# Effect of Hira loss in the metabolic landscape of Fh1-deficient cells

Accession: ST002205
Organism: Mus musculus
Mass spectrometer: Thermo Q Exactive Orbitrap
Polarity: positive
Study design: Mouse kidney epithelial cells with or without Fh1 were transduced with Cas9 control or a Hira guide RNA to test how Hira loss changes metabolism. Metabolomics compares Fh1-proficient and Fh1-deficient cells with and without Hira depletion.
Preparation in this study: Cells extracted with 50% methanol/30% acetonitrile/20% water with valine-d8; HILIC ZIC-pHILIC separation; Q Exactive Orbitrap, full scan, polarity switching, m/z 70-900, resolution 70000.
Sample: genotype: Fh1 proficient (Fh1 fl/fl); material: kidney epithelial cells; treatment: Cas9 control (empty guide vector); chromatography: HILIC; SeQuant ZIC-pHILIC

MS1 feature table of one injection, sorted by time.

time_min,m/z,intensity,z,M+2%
16.98,510.742,3.9e5,-,-
16.98,368.819,3.8e5,-,-
16.98,490.822,3.8e5,-,-
16.98,556.768,3.6e5,-,-
16.98,696.742,3.5e5,-,-
16.98,742.768,3.2e5,-,-
16.98,390.801,3.1e5,-,-
16.98,444.770,3.1e5,-,-
16.98,430.794,3.0e5,-,-
16.98,550.760,3.0e5,-,-
16.98,718.723,2.9e5,-,-
16.98,160.907,2.8e5,-,-
16.98,246.882,2.6e5,-,-
16.98,576.803,2.6e5,-,-
16.98,436.828,2.2e5,-,-
17.00,322.832,2.4e6,-,-
17.00,366.822,1.8e6,-,-
17.00,244.884,1.4e6,-,-
17.00,344.840,1.2e6,-,-
17.00,428.822,9.9e5,-,-
17.00,284.837,9.9e5,-,-
17.00,324.830,5.5e5,-,-
17.00,180.904,4.7e5,-,-
17.00,79.990,4.0e5,-,-
17.00,528.778,3.6e5,-,-
17.00,430.820,3.2e5,-,-
17.00,488.760,2.7e5,-,-
17.00,466.778,2.6e5,-,-
17.00,514.803,2.5e5,-,-
17.02,122.945,9.7e5,-,-
17.02,338.806,5.3e5,-,-
17.02,404.777,3.8e5,-,-
17.02,138.919,3.2e5,-,-
17.02,300.811,3.1e5,-,-
17.02,346.838,2.6e5,-,-
17.02,164.898,2.3e5,-,-
17.04,216.868,2.5e6,-,-
17.04,101.071,2.3e6,-,-
17.04,178.873,1.3e6,-,-
17.04,260.857,9.8e5,-,-
17.04,96.928,9.5e5,-,-
17.04,298.813,9.2e5,-,-
17.04,218.866,5.3e5,-,-
17.04,382.795,5.1e5,-,-
17.04,444.796,4.1e5,-,-
17.04,360.813,3.5e5,-,-
17.04,276.831,2.2e5,-,-
17.04,322.857,2.2e5,-,-
17.06,243.980,1.7e6,1,-
17.06,364.963,6.4e5,-,-
17.06,366.960,6.2e5,-,-
17.06,196.878,2.7e5,-,-
17.08,325.177,8.7e5,1,-
17.08,98.984,3.6e5,-,-
17.08,158.922,2.4e5,-,-
17.10,79.021,2.3e6,-,-
17.10,90.091,9.5e5,-,-
17.14,288.007,5.0e5,-,-
17.14,245.978,2.6e5,-,-
17.16,252.048,2.5e6,1,5
17.16,198.923,8.6e5,-,-
17.16,272.033,4.3e5,-,-
17.19,421.173,1.3e6,1,-
17.21,83.060,2.2e6,-,-
17.21,124.087,2.0e6,1,5
17.21,88.076,1.9e6,-,-
17.21,74.097,1.2e6,-,-
17.23,232.040,6.4e5,-,-
17.29,104.071,2.6e6,-,-
17.29,157.170,5.9e5,-,-
17.31,461.138,1.1e6,-,-
17.33,144.982,2.2e6,-,-
17.33,124.087,2.1e6,-,-
17.33,143.081,1.5e6,-,-
17.33,90.091,1.4e6,1,-
17.33,146.980,1.0e6,-,-
17.37,618.198,2.8e5,-,-
17.39,74.097,1.3e6,-,-
17.39,141.113,2.5e5,-,-
17.41,467.146,2.3e5,-,-
17.41,263.146,2.2e5,-,-
17.49,126.103,2.9e5,-,-
17.49,139.050,2.9e5,-,-
17.49,209.069,2.4e5,-,-
17.51,617.947,2.6e5,-,-
17.55,90.091,1.6e6,-,-
17.57,166.097,1.6e6,1,-
17.57,175.119,6.4e5,-,-
17.57,147.076,3.4e5,-,-
17.59,122.081,2.4e5,-,-
17.61,388.253,2.8e5,-,-
17.63,247.166,3.8e5,-,-
17.63,207.124,3.1e5,-,-
17.65,275.103,7.8e5,-,-
17.65,136.062,4.4e5,-,-
17.67,212.078,3.7e5,-,-
17.67,98.983,3.5e5,-,-
17.67,406.202,2.4e5,-,-
17.69,184.073,1.5e6,-,-
17.69,212.115,2.5e5,-,-
